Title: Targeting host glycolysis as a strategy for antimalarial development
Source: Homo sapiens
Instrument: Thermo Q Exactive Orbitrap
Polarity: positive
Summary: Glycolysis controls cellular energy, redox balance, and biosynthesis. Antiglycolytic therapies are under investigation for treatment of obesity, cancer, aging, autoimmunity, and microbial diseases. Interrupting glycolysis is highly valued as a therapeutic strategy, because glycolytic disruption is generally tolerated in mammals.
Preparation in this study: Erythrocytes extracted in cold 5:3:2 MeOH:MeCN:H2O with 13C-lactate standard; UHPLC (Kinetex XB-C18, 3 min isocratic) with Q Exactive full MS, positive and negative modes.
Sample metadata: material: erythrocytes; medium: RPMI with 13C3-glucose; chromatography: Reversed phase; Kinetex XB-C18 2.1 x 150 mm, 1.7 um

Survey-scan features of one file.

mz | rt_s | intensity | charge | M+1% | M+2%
149.064 | 78 | 1.2e6 | - | - | -
225.030 | 78 | 8.7e5 | - | - | -
217.044 | 78 | 8.0e5 | - | - | -
161.027 | 78 | 5.0e5 | - | - | -
269.574 | 78 | 4.8e5 | - | - | -
268.069 | 78 | 4.2e5 | - | - | -
101.072 | 78 | 4.1e5 | - | - | -
193.983 | 78 | 2.4e5 | - | - | -
79.041 | 78 | 1.4e6 | - | - | -
78.996 | 78 | 5.1e5 | - | - | -
145.490 | 79 | 6.5e5 | - | - | -
293.025 | 79 | 5.1e5 | - | - | -
144.489 | 79 | 4.4e5 | - | - | -
157.035 | 80 | 2.0e8 | - | - | -
118.087 | 80 | 1.1e7 | - | - | -
138.000 | 80 | 2.4e6 | - | - | -
473.119 | 80 | 1.3e6 | - | - | -
129.013 | 80 | 9.3e5 | - | - | -
191.977 | 80 | 4.6e5 | - | - | -
370.031 | 80 | 4.2e5 | - | - | -
79.022 | 80 | 4.1e9 | 1 | 2 | 5
159.031 | 80 | 1.8e7 | - | - | -
132.102 | 80 | 1.7e7 | - | - | -
203.052 | 80 | 1.4e6 | - | - | -
83.017 | 80 | 9.9e5 | - | - | -
317.115 | 80 | 7.6e5 | - | - | -
143.990 | 80 | 6.1e5 | - | - | -
80.021 | 81 | 3.6e7 | - | - | -
134.045 | 81 | 1.3e7 | - | - | -
137.503 | 81 | 1.0e6 | - | - | -
116.006 | 81 | 6.8e5 | - | - | -
138.998 | 81 | 6.3e5 | - | - | -
274.103 | 81 | 5.7e5 | - | - | -
241.111 | 81 | 4.3e5 | - | - | -
272.977 | 81 | 2.4e5 | - | - | -
147.005 | 82 | 7.6e5 | - | - | -
167.499 | 82 | 4.4e5 | - | - | -
144.988 | 82 | 8.8e6 | - | - | -
158.039 | 82 | 8.6e6 | 1 | 11 | -
146.007 | 82 | 3.8e6 | - | - | -
247.144 | 82 | 3.0e6 | 1 | 19 | -
157.515 | 82 | 2.1e6 | - | - | -
285.100 | 82 | 1.6e6 | - | - | -
140.010 | 82 | 1.1e6 | - | - | -
393.020 | 82 | 8.8e5 | - | - | -
188.026 | 82 | 8.1e5 | - | - | -
79.042 | 82 | 7.3e5 | - | - | -
177.007 | 82 | 7.2e5 | - | - | -
148.992 | 82 | 5.9e5 | - | - | -
158.513 | 82 | 3.9e5 | - | - | -
269.126 | 82 | 3.8e5 | - | - | -
196.957 | 82 | 3.5e5 | - | - | -
137.002 | 83 | 1.6e7 | - | - | -
158.035 | 83 | 3.4e6 | - | - | -
65.994 | 83 | 1.4e6 | - | - | -
157.042 | 83 | 1.3e6 | - | - | -
146.986 | 83 | 1.2e6 | - | - | -
157.041 | 83 | 8.4e5 | - | - | -
390.010 | 83 | 7.8e5 | - | - | -
79.106 | 83 | 7.3e5 | - | - | -
160.497 | 83 | 6.7e5 | - | - | -
78.938 | 83 | 4.9e5 | - | - | -
155.991 | 83 | 4.8e5 | - | - | -
240.556 | 83 | 4.2e5 | - | - | -
271.974 | 83 | 4.2e5 | - | - | -
176.009 | 83 | 3.0e6 | 2 | 12 | -
157.029 | 83 | 1.3e6 | - | - | -
157.029 | 83 | 1.3e6 | - | - | -
189.531 | 83 | 9.2e5 | - | - | -
146.487 | 83 | 8.7e5 | - | - | -
269.968 | 83 | 6.5e5 | - | - | -
118.508 | 83 | 6.2e5 | - | - | -
228.965 | 83 | 4.9e5 | - | - | -
193.961 | 83 | 3.6e5 | - | - | -
421.317 | 83 | 3.5e5 | - | - | -
81.026 | 84 | 9.5e6 | - | - | -
79.014 | 84 | 2.9e6 | - | - | -
79.041 | 84 | 1.4e6 | - | - | -
79.035 | 84 | 1.1e6 | - | - | -
160.034 | 84 | 1.0e6 | - | - | -
145.986 | 84 | 1.0e6 | - | - | -
79.009 | 84 | 9.3e5 | - | - | -
166.501 | 84 | 7.3e5 | - | - | -
154.993 | 84 | 6.7e5 | - | - | -
78.998 | 84 | 4.6e5 | - | - | -
78.988 | 84 | 4.5e5 | - | - | -
185.993 | 84 | 4.0e5 | - | - | -
137.501 | 84 | 3.9e5 | - | - | -
79.003 | 85 | 1.2e6 | - | - | -
97.995 | 85 | 8.5e5 | - | - | -
263.954 | 85 | 3.4e5 | - | - | -
150.058 | 85 | 4.2e6 | 1 | 5 | -
133.032 | 85 | 1.1e6 | - | - | -
418.059 | 85 | 4.1e5 | - | - | -
221.006 | 85 | 3.9e5 | - | - | -
123.056 | 86 | 8.5e6 | - | - | -
213.963 | 86 | 7.9e5 | - | - | -
209.964 | 86 | 7.8e5 | - | - | -
264.968 | 86 | 7.6e5 | - | - | -
241.991 | 86 | 4.6e5 | - | - | -
